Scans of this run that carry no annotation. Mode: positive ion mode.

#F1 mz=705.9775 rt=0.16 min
• (300.902, 26)
• (373.962, 26)
• (579.013, 20)
• (581.997, 25)
• (602.027, 39)
• (643.838, 28)
• (644.012, 999)
• (644.223, 27)
• (645.011, 212)
• (705.984, 129)

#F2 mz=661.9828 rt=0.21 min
• (191.041, 142)
• (206.891, 147)
• (226.953, 258)
• (232.897, 177)
• (242.930, 164)
• (278.889, 179)
• (476.940, 196)
• (478.951, 130)
• (659.985, 999)
• (661.992, 275)

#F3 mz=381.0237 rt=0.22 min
• (80.948, 232)
• (82.944, 127)
• (191.041, 95)
• (198.863, 90)
• (199.987, 119)
• (203.051, 999)
• (206.896, 102)
• (254.828, 94)
• (264.850, 81)
• (381.027, 351)

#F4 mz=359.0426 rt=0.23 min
• (138.052, 37)
• (178.009, 22)
• (199.989, 72)
• (204.024, 27)
• (255.034, 38)
• (257.044, 24)
• (269.048, 158)
• (287.063, 31)
• (301.041, 42)
• (359.043, 999)

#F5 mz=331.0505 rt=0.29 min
• (181.066, 140)
• (195.042, 142)
• (203.051, 148)
• (225.051, 267)
• (243.065, 138)
• (269.045, 169)
• (287.056, 235)
• (305.067, 309)
• (306.065, 160)
• (331.052, 999)

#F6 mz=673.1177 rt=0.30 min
• (315.078, 477)
• (316.083, 96)
• (317.083, 75)
• (323.019, 65)
• (337.061, 779)
• (338.068, 136)
• (381.022, 527)
• (403.007, 83)
• (418.983, 71)
• (673.117, 999)

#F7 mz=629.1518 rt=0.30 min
• (315.080, 114)
• (337.061, 999)
• (338.064, 105)
• (339.064, 40)
• (629.154, 102)

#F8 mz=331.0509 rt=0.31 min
• (199.073, 64)
• (208.045, 52)
• (211.065, 61)
• (225.055, 132)
• (243.064, 163)
• (251.045, 45)
• (261.069, 48)
• (287.054, 180)
• (305.066, 64)
• (331.054, 999)

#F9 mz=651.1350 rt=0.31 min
• (269.050, 95)
• (315.080, 999)
• (316.081, 127)
• (317.085, 40)
• (337.059, 52)
• (353.033, 33)
• (359.043, 721)
• (360.042, 40)
• (403.005, 21)
• (651.135, 380)

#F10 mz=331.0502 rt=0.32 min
• (203.050, 65)
• (207.043, 76)
• (211.097, 61)
• (243.065, 209)
• (261.074, 100)
• (287.054, 140)
• (294.280, 68)
• (305.063, 137)
• (306.062, 88)
• (331.050, 999)

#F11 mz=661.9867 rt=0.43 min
• (200.100, 82)
• (203.053, 138)
• (325.013, 79)
• (327.898, 92)
• (337.064, 87)
• (375.009, 97)
• (580.962, 90)
• (622.020, 312)
• (622.071, 113)
• (659.984, 999)

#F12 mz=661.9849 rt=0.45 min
• (185.036, 119)
• (268.987, 108)
• (315.076, 175)
• (375.006, 108)
• (378.044, 111)
• (580.025, 139)
• (622.021, 239)
• (658.950, 108)
• (659.982, 999)
• (661.982, 239)

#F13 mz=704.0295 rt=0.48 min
• (80.950, 64)
• (82.942, 84)
• (337.049, 57)
• (367.984, 57)
• (523.978, 51)
• (561.987, 59)
• (644.015, 999)
• (645.014, 178)
• (645.925, 70)
• (657.979, 103)

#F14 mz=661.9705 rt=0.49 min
• (135.004, 122)
• (290.891, 105)
• (315.071, 119)
• (337.076, 108)
• (425.883, 166)
• (448.977, 115)
• (579.024, 108)
• (622.023, 325)
• (642.053, 135)
• (659.976, 999)

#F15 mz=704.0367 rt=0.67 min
• (210.051, 69)
• (375.011, 43)
• (396.989, 64)
• (484.975, 56)
• (524.379, 44)
• (534.963, 48)
• (643.083, 47)
• (644.012, 999)
• (645.013, 299)
• (646.010, 61)

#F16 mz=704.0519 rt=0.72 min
• (84.078, 71)
• (350.895, 26)
• (632.935, 25)
• (644.012, 999)
• (644.108, 26)
• (644.618, 26)
• (645.017, 136)
• (646.025, 71)
• (649.828, 30)
• (661.908, 25)

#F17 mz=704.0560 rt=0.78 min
• (428.958, 33)
• (437.019, 39)
• (468.866, 32)
• (492.951, 34)
• (638.748, 31)
• (644.010, 999)
• (644.927, 37)
• (645.005, 179)
• (685.963, 35)
• (690.160, 29)

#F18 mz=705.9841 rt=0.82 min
• (352.955, 22)
• (522.939, 26)
• (582.009, 22)
• (644.009, 999)
• (645.012, 156)
• (646.016, 55)
• (647.026, 20)
• (705.990, 111)

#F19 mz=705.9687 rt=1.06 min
• (80.951, 31)
• (376.886, 20)
• (396.262, 27)
• (410.902, 21)
• (512.925, 33)
• (584.990, 27)
• (593.979, 24)
• (626.471, 26)
• (644.012, 999)
• (645.014, 106)

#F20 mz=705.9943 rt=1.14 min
• (379.288, 26)
• (412.977, 28)
• (602.022, 43)
• (605.822, 27)
• (622.039, 31)
• (644.010, 999)
• (645.018, 111)
• (646.041, 52)
• (648.678, 41)
• (705.985, 176)

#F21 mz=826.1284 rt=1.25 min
• (161.026, 69)
• (188.069, 210)
• (203.052, 84)
• (205.095, 99)
• (558.040, 72)
• (618.871, 93)
• (618.985, 72)
• (622.029, 999)
• (623.037, 130)
• (644.007, 147)

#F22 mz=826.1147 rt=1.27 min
• (80.949, 90)
• (146.058, 70)
• (188.071, 287)
• (205.097, 251)
• (469.888, 86)
• (622.025, 999)
• (623.036, 86)
• (624.035, 74)
• (646.008, 64)
• (647.970, 64)

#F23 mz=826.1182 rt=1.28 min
• (188.072, 109)
• (205.099, 408)
• (272.930, 48)
• (527.298, 65)
• (558.012, 115)
• (568.902, 44)
• (621.139, 53)
• (622.030, 999)
• (623.036, 193)
• (676.922, 56)

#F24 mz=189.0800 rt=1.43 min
• (84.962, 47)
• (130.976, 84)
• (142.066, 51)
• (144.080, 494)
• (146.059, 999)
• (147.023, 100)
• (147.064, 98)
• (148.064, 65)
• (170.060, 165)
• (189.076, 96)

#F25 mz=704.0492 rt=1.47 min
• (225.229, 28)
• (355.940, 28)
• (382.963, 52)
• (386.936, 29)
• (602.015, 41)
• (642.850, 33)
• (644.007, 999)
• (645.007, 180)
• (646.016, 33)
• (666.005, 38)

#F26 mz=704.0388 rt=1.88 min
• (80.951, 31)
• (382.875, 22)
• (590.722, 29)
• (596.785, 31)
• (599.844, 27)
• (614.763, 31)
• (644.011, 999)
• (645.020, 169)
• (646.000, 49)
• (685.280, 30)

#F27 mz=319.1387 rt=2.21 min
• (261.128, 999)
• (283.061, 500)
• (289.875, 355)

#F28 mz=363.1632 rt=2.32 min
• (187.016, 54)
• (220.003, 43)
• (233.992, 43)
• (259.004, 70)
• (305.159, 75)
• (361.239, 204)
• (363.159, 999)

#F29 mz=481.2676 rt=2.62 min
• (129.103, 876)
• (180.889, 368)
• (269.121, 394)
• (270.127, 500)
• (294.188, 999)
• (409.219, 438)
• (417.740, 421)
• (418.249, 508)
• (426.755, 491)
• (440.755, 754)

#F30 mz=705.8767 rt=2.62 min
• (325.224, 54)
• (428.227, 52)
• (445.072, 58)
• (456.248, 93)
• (643.939, 89)
• (644.010, 999)
• (645.015, 135)
• (685.892, 62)
• (686.879, 57)
• (703.891, 110)

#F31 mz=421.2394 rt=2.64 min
• (135.002, 55)
• (230.931, 98)
• (249.953, 72)
• (258.939, 107)
• (298.063, 53)
• (318.973, 78)
• (326.943, 53)
• (331.213, 49)
• (419.240, 59)
• (421.244, 999)

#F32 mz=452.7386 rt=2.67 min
• (186.903, 284)
• (209.165, 409)
• (263.141, 999)
• (264.141, 500)
• (313.161, 340)
• (336.232, 291)
• (370.199, 333)
• (371.950, 270)
• (414.687, 284)
• (435.330, 451)

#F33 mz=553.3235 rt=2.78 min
• (133.055, 112)
• (282.102, 109)
• (315.135, 125)
• (317.140, 125)
• (348.894, 105)
• (424.417, 112)
• (479.152, 122)
• (495.269, 109)
• (537.047, 109)
• (553.316, 999)

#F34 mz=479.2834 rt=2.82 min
• (90.976, 61)
• (104.107, 56)
• (254.981, 61)
• (269.040, 65)
• (337.033, 60)
• (375.894, 69)
• (377.100, 73)
• (384.963, 58)
• (475.880, 60)
• (479.283, 999)

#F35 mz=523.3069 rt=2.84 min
• (124.039, 80)
• (133.090, 64)
• (370.087, 66)
• (379.956, 78)
• (388.988, 70)
• (426.501, 81)
• (510.170, 68)
• (521.124, 68)
• (521.285, 76)
• (523.306, 999)

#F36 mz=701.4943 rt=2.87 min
• (175.031, 53)
• (229.014, 56)
• (262.934, 53)
• (556.189, 62)
• (644.010, 999)
• (645.027, 56)
• (645.070, 66)
• (668.206, 46)
• (684.420, 67)
• (701.491, 789)

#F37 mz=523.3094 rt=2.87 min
• (141.017, 58)
• (161.086, 60)
• (201.118, 61)
• (255.147, 60)
• (344.981, 63)
• (350.761, 56)
• (357.977, 58)
• (384.797, 63)
• (521.293, 123)
• (523.310, 999)

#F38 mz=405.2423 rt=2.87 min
• (133.069, 64)
• (200.925, 79)
• (230.046, 60)
• (325.961, 66)
• (340.041, 62)
• (342.844, 62)
• (345.009, 62)
• (383.083, 39)
• (403.231, 60)
• (405.244, 999)

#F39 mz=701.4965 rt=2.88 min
• (83.022, 53)
• (201.127, 58)
• (269.180, 49)
• (330.962, 60)
• (477.900, 49)
• (570.867, 55)
• (644.010, 999)
• (645.007, 60)
• (698.284, 47)
• (701.497, 275)

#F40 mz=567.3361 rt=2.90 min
• (209.101, 71)
• (216.900, 69)
• (324.928, 61)
• (389.218, 101)
• (389.246, 60)
• (505.297, 78)
• (509.174, 89)
• (552.759, 63)
• (565.261, 65)
• (567.336, 999)

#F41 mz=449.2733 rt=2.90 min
• (264.964, 51)
• (280.999, 51)
• (290.887, 72)
• (296.839, 69)
• (345.121, 96)
• (362.070, 86)
• (378.941, 61)
• (418.999, 57)
• (430.926, 69)
• (449.271, 999)

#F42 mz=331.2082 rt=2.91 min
• (149.068, 89)
• (217.050, 105)
• (224.104, 100)
• (227.082, 137)
• (229.162, 86)
• (239.116, 105)
• (259.957, 129)
• (266.811, 116)
• (270.119, 132)
• (331.211, 999)

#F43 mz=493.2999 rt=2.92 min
• (133.086, 200)
• (234.982, 93)
• (258.902, 70)
• (273.122, 85)
• (312.989, 101)
• (392.889, 72)
• (452.962, 76)
• (472.026, 72)
• (490.231, 103)
• (493.295, 999)

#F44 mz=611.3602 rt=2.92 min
• (366.994, 83)
• (473.999, 94)
• (490.809, 86)
• (492.826, 96)
• (517.617, 65)
• (543.022, 73)
• (586.261, 91)
• (595.178, 75)
• (609.282, 68)
• (611.361, 999)

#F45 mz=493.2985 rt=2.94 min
• (218.985, 40)
• (299.966, 59)
• (302.180, 51)
• (317.068, 41)
• (326.949, 54)
• (332.849, 53)
• (362.130, 51)
• (405.025, 50)
• (491.270, 68)
• (493.297, 999)

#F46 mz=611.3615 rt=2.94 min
• (184.064, 104)
• (319.147, 113)
• (331.034, 101)
• (359.166, 101)
• (404.098, 107)
• (452.979, 107)
• (483.980, 113)
• (535.229, 119)
• (558.285, 113)
• (611.369, 999)

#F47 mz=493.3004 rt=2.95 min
• (299.042, 52)
• (307.163, 52)
• (320.131, 79)
• (328.966, 70)
• (384.926, 46)
• (397.058, 49)
• (449.004, 68)
• (470.143, 46)
• (491.285, 206)
• (493.297, 999)

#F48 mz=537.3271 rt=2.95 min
• (175.030, 56)
• (177.115, 54)
• (188.001, 74)
• (199.134, 97)
• (272.969, 98)
• (477.209, 58)
• (495.032, 61)
• (502.107, 72)
• (503.050, 63)
• (537.325, 999)

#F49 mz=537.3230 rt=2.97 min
• (80.054, 48)
• (123.043, 36)
• (426.110, 42)
• (469.249, 45)
• (490.592, 39)
• (500.324, 47)
• (513.765, 37)
• (534.255, 37)
• (535.788, 47)
• (537.325, 999)

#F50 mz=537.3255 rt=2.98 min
• (149.130, 36)
• (342.113, 37)
• (347.008, 39)
• (347.215, 60)
• (363.247, 46)
• (409.076, 37)
• (517.069, 45)
• (533.480, 41)
• (535.232, 99)
• (537.324, 999)

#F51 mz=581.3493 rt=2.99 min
• (252.892, 75)
• (270.985, 73)
• (310.868, 83)
• (340.834, 78)
• (446.217, 89)
• (496.836, 83)
• (502.204, 137)
• (556.148, 92)
• (562.162, 140)
• (581.350, 999)

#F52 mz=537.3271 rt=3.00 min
• (137.057, 91)
• (177.011, 88)
• (278.033, 112)
• (381.295, 109)
• (413.033, 128)
• (445.954, 107)
• (446.844, 75)
• (535.263, 80)
• (535.310, 197)
• (537.324, 999)

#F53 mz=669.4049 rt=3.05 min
• (147.078, 53)
• (304.820, 50)
• (387.000, 62)
• (480.839, 56)
• (564.919, 72)
• (587.851, 60)
• (601.087, 64)
• (622.023, 246)
• (623.022, 51)
• (669.404, 999)

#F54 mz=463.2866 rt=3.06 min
• (133.071, 80)
• (135.001, 63)
• (181.039, 85)
• (230.927, 90)
• (271.164, 56)
• (360.143, 49)
• (397.043, 66)
• (428.279, 78)
• (461.273, 112)
• (463.286, 999)

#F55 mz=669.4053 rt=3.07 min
• (161.058, 42)
• (218.056, 49)
• (326.720, 39)
• (416.810, 40)
• (545.888, 51)
• (614.350, 44)
• (622.035, 117)
• (651.328, 45)
• (666.828, 62)
• (669.412, 999)

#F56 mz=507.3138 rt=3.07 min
• (133.087, 100)
• (178.887, 68)
• (223.072, 74)
• (376.974, 72)
• (404.957, 89)
• (420.839, 70)
• (435.495, 72)
• (437.196, 74)
• (439.097, 83)
• (507.317, 999)

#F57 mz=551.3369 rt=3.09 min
• (99.983, 75)
• (175.036, 72)
• (315.021, 95)
• (429.891, 101)
• (454.474, 85)
• (492.074, 83)
• (548.055, 70)
• (549.220, 83)
• (549.270, 72)
• (551.339, 999)

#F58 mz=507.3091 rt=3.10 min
• (236.858, 66)
• (258.921, 92)
• (299.127, 72)
• (395.138, 110)
• (417.008, 79)
• (440.879, 68)
• (449.261, 83)
• (487.246, 75)
• (504.149, 77)
• (507.310, 999)

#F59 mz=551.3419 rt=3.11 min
• (240.154, 46)
• (308.088, 55)
• (372.216, 60)
• (377.230, 35)
• (398.969, 45)
• (441.120, 46)
• (476.893, 40)
• (481.990, 44)
• (508.952, 35)
• (551.340, 999)

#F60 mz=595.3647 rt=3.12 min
• (230.933, 32)
• (284.920, 30)
• (292.956, 33)
• (421.305, 50)
• (475.016, 31)
• (478.895, 37)
• (534.285, 36)
• (538.325, 37)
• (549.289, 35)
• (595.367, 999)

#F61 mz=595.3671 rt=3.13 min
• (262.922, 28)
• (312.817, 31)
• (350.143, 32)
• (358.039, 39)
• (377.905, 40)
• (403.434, 28)
• (428.799, 32)
• (434.893, 27)
• (558.016, 37)
• (595.367, 999)

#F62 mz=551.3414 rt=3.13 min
• (344.847, 87)
• (355.101, 84)
• (373.236, 87)
• (415.834, 100)
• (416.964, 87)
• (446.858, 97)
• (471.150, 84)
• (548.047, 89)
• (549.333, 134)
• (551.342, 999)

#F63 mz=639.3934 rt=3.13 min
• (176.067, 63)
• (288.926, 82)
• (427.465, 61)
• (428.284, 91)
• (429.205, 91)
• (431.300, 77)
• (478.988, 63)
• (571.733, 70)
• (594.965, 63)
• (639.393, 999)

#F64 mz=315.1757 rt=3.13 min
• (81.031, 73)
• (149.059, 73)
• (197.038, 122)
• (252.943, 95)
• (255.155, 76)
• (263.118, 95)
• (264.052, 208)
• (270.926, 119)
• (291.143, 113)
• (315.176, 999)

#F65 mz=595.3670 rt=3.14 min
• (145.096, 42)
• (231.115, 46)
• (277.145, 40)
• (347.042, 35)
• (394.026, 41)
• (458.208, 36)
• (507.144, 34)
• (509.248, 49)
• (580.240, 35)
• (595.367, 999)

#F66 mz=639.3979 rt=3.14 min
• (219.922, 57)
• (280.883, 50)
• (395.850, 45)
• (431.302, 53)
• (461.332, 57)
• (538.626, 47)
• (555.826, 45)
• (602.030, 51)
• (611.065, 47)
• (639.392, 999)

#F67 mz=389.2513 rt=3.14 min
• (180.068, 97)
• (212.101, 87)
• (242.054, 116)
• (267.980, 111)
• (274.139, 76)
• (280.023, 87)
• (330.079, 76)
• (344.862, 85)
• (360.257, 83)
• (389.249, 999)

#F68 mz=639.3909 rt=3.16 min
• (255.843, 26)
• (290.808, 49)
• (337.251, 50)
• (430.294, 86)
• (448.303, 42)
• (466.309, 29)
• (571.338, 27)
• (606.328, 30)
• (637.365, 46)
• (639.394, 999)

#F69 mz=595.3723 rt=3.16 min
• (171.076, 58)
• (278.831, 76)
• (289.124, 60)
• (422.961, 60)
• (436.884, 65)
• (454.850, 69)
• (513.190, 62)
• (593.246, 62)
• (593.356, 115)
• (595.366, 999)

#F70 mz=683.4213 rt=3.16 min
• (148.119, 60)
• (224.029, 47)
• (231.210, 53)
• (299.145, 104)
• (369.135, 49)
• (457.180, 44)
• (513.353, 47)
• (586.929, 47)
• (617.903, 46)
• (683.421, 999)

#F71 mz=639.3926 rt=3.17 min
• (292.203, 65)
• (412.285, 146)
• (430.294, 173)
• (431.295, 58)
• (448.281, 47)
• (466.308, 76)
• (536.915, 43)
• (579.606, 65)
• (637.375, 99)
• (639.392, 999)

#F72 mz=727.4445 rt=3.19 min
• (83.020, 59)
• (279.052, 54)
• (335.129, 70)
• (344.920, 56)
• (388.846, 69)
• (434.166, 59)
• (584.230, 51)
• (607.755, 84)
• (628.087, 61)
• (727.442, 999)

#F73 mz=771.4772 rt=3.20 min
• (185.090, 966)
• (213.103, 999)
• (219.162, 633)
• (416.120, 799)
• (493.427, 649)
• (561.028, 983)
• (570.956, 733)
• (693.327, 849)
• (751.584, 849)
• (751.882, 766)

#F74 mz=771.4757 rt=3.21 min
• (102.055, 105)
• (120.082, 115)
• (130.064, 98)
• (433.361, 84)
• (556.284, 82)
• (605.462, 97)
• (644.326, 82)
• (720.439, 100)
• (763.571, 102)
• (771.470, 999)

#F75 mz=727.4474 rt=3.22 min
• (120.082, 126)
• (129.105, 102)
• (157.078, 112)
• (204.029, 107)
• (340.940, 115)
• (440.980, 148)
• (626.471, 118)
• (634.357, 140)
• (724.240, 112)
• (727.447, 999)

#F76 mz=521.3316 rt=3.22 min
• (146.094, 129)
• (175.034, 199)
• (237.126, 90)
• (248.861, 70)
• (255.209, 73)
• (301.118, 70)
• (360.740, 70)
• (411.218, 73)
• (519.276, 84)
• (521.328, 999)

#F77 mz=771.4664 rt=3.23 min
• (156.104, 149)
• (292.171, 168)
• (571.151, 168)
• (573.656, 158)
• (693.898, 171)
• (714.865, 158)
• (724.039, 200)
• (730.543, 155)
• (769.453, 158)
• (771.474, 999)

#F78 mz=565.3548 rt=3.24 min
• (99.988, 35)
• (135.005, 37)
• (194.910, 39)
• (213.785, 38)
• (245.157, 42)
• (355.266, 108)
• (370.421, 36)
• (373.852, 36)
• (487.439, 45)
• (565.357, 999)

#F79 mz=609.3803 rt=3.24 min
• (159.061, 75)
• (224.993, 88)
• (233.129, 72)
• (310.764, 64)
• (311.066, 64)
• (431.070, 75)
• (466.126, 72)
• (486.910, 64)
• (525.033, 102)
• (609.379, 999)

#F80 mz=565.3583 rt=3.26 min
• (236.830, 57)
• (286.853, 56)
• (304.820, 63)
• (355.264, 60)
• (356.260, 128)
• (400.871, 63)
• (441.884, 74)
• (458.824, 54)
• (472.156, 54)
• (565.354, 999)

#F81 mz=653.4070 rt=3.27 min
• (326.874, 28)
• (353.105, 34)
• (388.710, 30)
• (475.293, 31)
• (509.962, 31)
• (555.029, 31)
• (564.027, 28)
• (602.143, 37)
• (608.979, 36)
• (653.411, 999)

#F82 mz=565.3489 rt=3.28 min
• (80.946, 174)
• (115.076, 131)
• (297.110, 117)
• (410.120, 126)
• (410.849, 111)
• (482.859, 88)
• (503.102, 103)
• (533.671, 88)
• (563.338, 108)
• (565.351, 999)

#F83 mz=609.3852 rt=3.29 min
• (266.878, 72)
• (282.920, 60)
• (320.261, 62)
• (324.040, 62)
• (346.854, 72)
• (428.881, 59)
• (550.701, 82)
• (607.356, 109)
• (607.390, 66)
• (609.382, 999)

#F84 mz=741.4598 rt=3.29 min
• (395.207, 104)
• (400.940, 126)
• (423.061, 110)
• (457.096, 114)
• (479.877, 104)
• (544.818, 101)
• (607.027, 97)
• (635.079, 126)
• (688.243, 97)
• (741.462, 999)

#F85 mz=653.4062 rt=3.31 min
• (82.946, 87)
• (178.878, 73)
• (222.884, 73)
• (292.098, 94)
• (337.954, 90)
• (344.871, 83)
• (534.295, 65)
• (563.359, 71)
• (651.398, 199)
• (653.410, 999)

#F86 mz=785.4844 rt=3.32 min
• (133.087, 83)
• (183.153, 78)
• (256.965, 65)
• (430.787, 49)
• (467.000, 70)
• (656.716, 115)
• (681.078, 56)
• (705.151, 56)
• (742.226, 51)
• (785.488, 999)

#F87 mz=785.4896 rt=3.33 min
• (159.094, 68)
• (164.919, 76)
• (259.146, 80)
• (355.211, 68)
• (383.042, 68)
• (596.997, 66)
• (642.097, 66)
• (730.123, 71)
• (783.471, 76)
• (785.489, 999)

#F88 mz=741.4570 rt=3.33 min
• (120.079, 110)
• (263.120, 134)
• (380.108, 144)
• (498.198, 130)
• (544.852, 114)
• (621.244, 170)
• (680.972, 130)
• (706.403, 214)
• (739.428, 247)
• (741.457, 999)

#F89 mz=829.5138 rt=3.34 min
• (328.236, 157)
• (381.215, 124)
• (529.296, 121)
• (674.197, 117)
• (696.201, 124)
• (705.135, 128)
• (783.493, 178)
• (802.496, 124)
• (802.743, 124)
• (829.514, 999)

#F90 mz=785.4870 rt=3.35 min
• (86.099, 105)
• (102.053, 142)
• (432.325, 131)
• (614.286, 136)
• (643.019, 107)
• (725.867, 128)
• (767.095, 160)
• (782.234, 107)
• (783.486, 131)
• (785.491, 999)

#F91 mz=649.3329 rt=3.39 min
• (156.100, 405)
• (173.129, 95)
• (181.059, 82)
• (219.135, 999)
• (220.135, 86)
• (310.212, 97)
• (460.879, 91)
• (472.294, 99)
• (510.944, 84)
• (649.331, 263)

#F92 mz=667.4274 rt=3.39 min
• (196.090, 72)
• (289.159, 74)
• (329.083, 80)
• (398.919, 72)
• (439.197, 70)
• (492.240, 72)
• (563.228, 72)
• (640.187, 86)
• (665.353, 115)
• (667.427, 999)

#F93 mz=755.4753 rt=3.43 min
• (142.064, 44)
• (299.140, 40)
• (300.999, 45)
• (529.304, 41)
• (608.869, 41)
• (637.282, 39)
• (661.198, 40)
• (694.112, 50)
• (714.980, 38)
• (755.476, 999)

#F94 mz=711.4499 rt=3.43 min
• (190.969, 31)
• (244.977, 29)
• (438.864, 35)
• (482.804, 36)
• (486.971, 29)
• (571.914, 34)
• (593.004, 35)
• (682.312, 53)
• (709.434, 47)
• (711.443, 999)

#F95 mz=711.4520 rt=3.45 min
• (164.917, 46)
• (326.228, 54)
• (332.965, 45)
• (614.210, 66)
• (635.964, 46)
• (650.753, 45)
• (686.474, 44)
• (701.073, 41)
• (709.427, 71)
• (711.449, 999)

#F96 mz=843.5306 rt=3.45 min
• (206.099, 97)
• (215.068, 75)
• (318.982, 97)
• (350.137, 80)
• (461.152, 72)
• (608.865, 92)
• (609.910, 82)
• (758.846, 116)
• (841.674, 152)
• (843.524, 999)

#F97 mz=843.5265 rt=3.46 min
• (415.860, 67)
• (467.763, 77)
• (474.934, 75)
• (720.724, 73)
• (772.342, 68)
• (778.948, 77)
• (809.255, 68)
• (813.322, 145)
• (832.815, 89)
• (843.525, 999)

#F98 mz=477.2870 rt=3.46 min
• (89.059, 286)
• (99.079, 109)
• (103.064, 109)
• (205.142, 100)
• (233.140, 121)
• (253.145, 141)
• (351.181, 109)
• (418.438, 130)
• (441.191, 112)
• (477.283, 999)

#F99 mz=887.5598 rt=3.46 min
• (111.069, 98)
• (136.076, 121)
• (453.249, 95)
• (501.226, 93)
• (816.395, 132)
• (820.605, 101)
• (847.233, 132)
• (848.902, 157)
• (861.356, 135)
• (887.556, 999)

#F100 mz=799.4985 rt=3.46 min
• (284.979, 60)
• (339.218, 55)
• (353.182, 74)
• (576.845, 54)
• (642.577, 54)
• (679.723, 55)
• (706.917, 69)
• (744.202, 74)
• (797.477, 140)
• (799.498, 999)

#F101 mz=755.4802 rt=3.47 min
• (401.152, 78)
• (506.133, 71)
• (557.125, 78)
• (577.872, 72)
• (604.827, 74)
• (657.064, 80)
• (667.557, 76)
• (714.408, 80)
• (753.463, 166)
• (755.477, 999)

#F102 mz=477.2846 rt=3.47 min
• (89.059, 80)
• (133.085, 161)
• (177.115, 80)
• (181.909, 82)
• (235.163, 78)
• (315.986, 90)
• (346.065, 84)
• (359.104, 84)
• (440.251, 84)
• (477.284, 999)

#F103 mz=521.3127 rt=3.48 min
• (89.057, 783)
• (98.985, 705)
• (180.065, 920)
• (195.005, 764)
• (265.032, 705)
• (284.955, 783)
• (339.886, 744)
• (434.798, 999)
• (498.890, 764)
• (519.329, 940)

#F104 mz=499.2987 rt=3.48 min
• (87.081, 104)
• (89.047, 122)
• (89.061, 122)
• (127.074, 153)
• (262.011, 144)
• (364.121, 113)
• (464.289, 195)
• (465.290, 147)
• (496.290, 113)
• (499.294, 999)

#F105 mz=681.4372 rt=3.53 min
• (178.891, 121)
• (185.008, 115)
• (299.142, 290)
• (392.020, 115)
• (429.166, 313)
• (565.364, 145)
• (601.278, 106)
• (602.828, 106)
• (622.018, 118)
• (681.444, 999)

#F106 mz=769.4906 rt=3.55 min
• (86.095, 40)
• (159.091, 36)
• (310.262, 62)
• (544.258, 33)
• (584.023, 36)
• (605.062, 40)
• (637.002, 35)
• (713.971, 52)
• (721.926, 35)
• (769.497, 999)

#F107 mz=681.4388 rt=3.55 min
• (141.018, 107)
• (256.150, 85)
• (299.140, 130)
• (300.144, 87)
• (429.162, 139)
• (530.962, 76)
• (579.337, 99)
• (618.912, 87)
• (637.991, 101)
• (681.435, 999)

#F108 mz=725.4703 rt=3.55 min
• (106.024, 70)
• (388.894, 80)
• (426.792, 68)
• (568.774, 68)
• (576.309, 106)
• (673.490, 82)
• (674.434, 116)
• (682.144, 108)
• (723.411, 101)
• (725.467, 999)

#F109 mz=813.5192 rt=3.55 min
• (121.081, 85)
• (244.818, 77)
• (286.138, 74)
• (373.196, 99)
• (447.054, 91)
• (730.850, 91)
• (772.100, 146)
• (774.224, 80)
• (789.138, 96)
• (813.518, 999)

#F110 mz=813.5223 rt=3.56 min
• (86.096, 44)
• (202.081, 43)
• (348.111, 42)
• (454.264, 44)
• (567.603, 53)
• (689.922, 48)
• (718.566, 44)
• (722.730, 49)
• (752.554, 61)
• (813.514, 999)

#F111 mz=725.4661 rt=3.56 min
• (350.917, 72)
• (386.845, 45)
• (483.792, 47)
• (528.896, 63)
• (566.082, 46)
• (621.885, 42)
• (624.752, 47)
• (683.780, 50)
• (708.202, 47)
• (725.463, 999)

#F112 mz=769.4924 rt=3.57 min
• (143.057, 43)
• (249.148, 62)
• (379.912, 48)
• (550.695, 54)
• (644.017, 56)
• (650.687, 59)
• (665.626, 85)
• (682.922, 48)
• (749.491, 45)
• (769.484, 999)

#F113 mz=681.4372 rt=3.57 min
• (83.024, 41)
• (299.141, 54)
• (307.847, 37)
• (336.266, 42)
• (423.118, 36)
• (475.055, 34)
• (570.738, 39)
• (642.035, 45)
• (659.124, 38)
• (681.440, 999)

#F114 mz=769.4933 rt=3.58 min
• (129.987, 45)
• (133.092, 71)
• (213.032, 70)
• (226.090, 50)
• (243.956, 46)
• (250.167, 46)
• (335.900, 52)
• (628.873, 47)
• (767.451, 54)
• (769.494, 999)

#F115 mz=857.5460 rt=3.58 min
• (168.937, 69)
• (302.110, 79)
• (553.337, 80)
• (561.086, 69)
• (607.772, 71)
• (701.151, 75)
• (732.964, 99)
• (792.312, 80)
• (840.056, 113)
• (857.537, 999)

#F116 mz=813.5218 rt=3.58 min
• (130.069, 49)
• (293.208, 55)
• (313.126, 53)
• (340.147, 67)
• (468.334, 56)
• (591.778, 46)
• (684.926, 62)
• (749.806, 49)
• (804.239, 46)
• (813.522, 999)

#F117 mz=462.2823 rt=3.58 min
• (124.083, 114)
• (133.069, 109)
• (197.095, 89)
• (268.269, 129)
• (285.194, 89)
• (285.253, 156)
• (323.875, 104)
• (387.214, 87)
• (419.737, 136)
• (462.280, 999)

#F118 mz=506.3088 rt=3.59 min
• (89.061, 79)
• (227.102, 71)
• (242.163, 64)
• (285.189, 163)
• (286.188, 66)
• (297.673, 84)
• (385.046, 59)
• (503.816, 79)
• (504.291, 66)
• (506.310, 999)

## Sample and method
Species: Homo sapiens
Instrument: maXis
Study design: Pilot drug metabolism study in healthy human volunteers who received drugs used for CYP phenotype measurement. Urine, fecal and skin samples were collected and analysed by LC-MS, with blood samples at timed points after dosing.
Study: DrugMetabolism
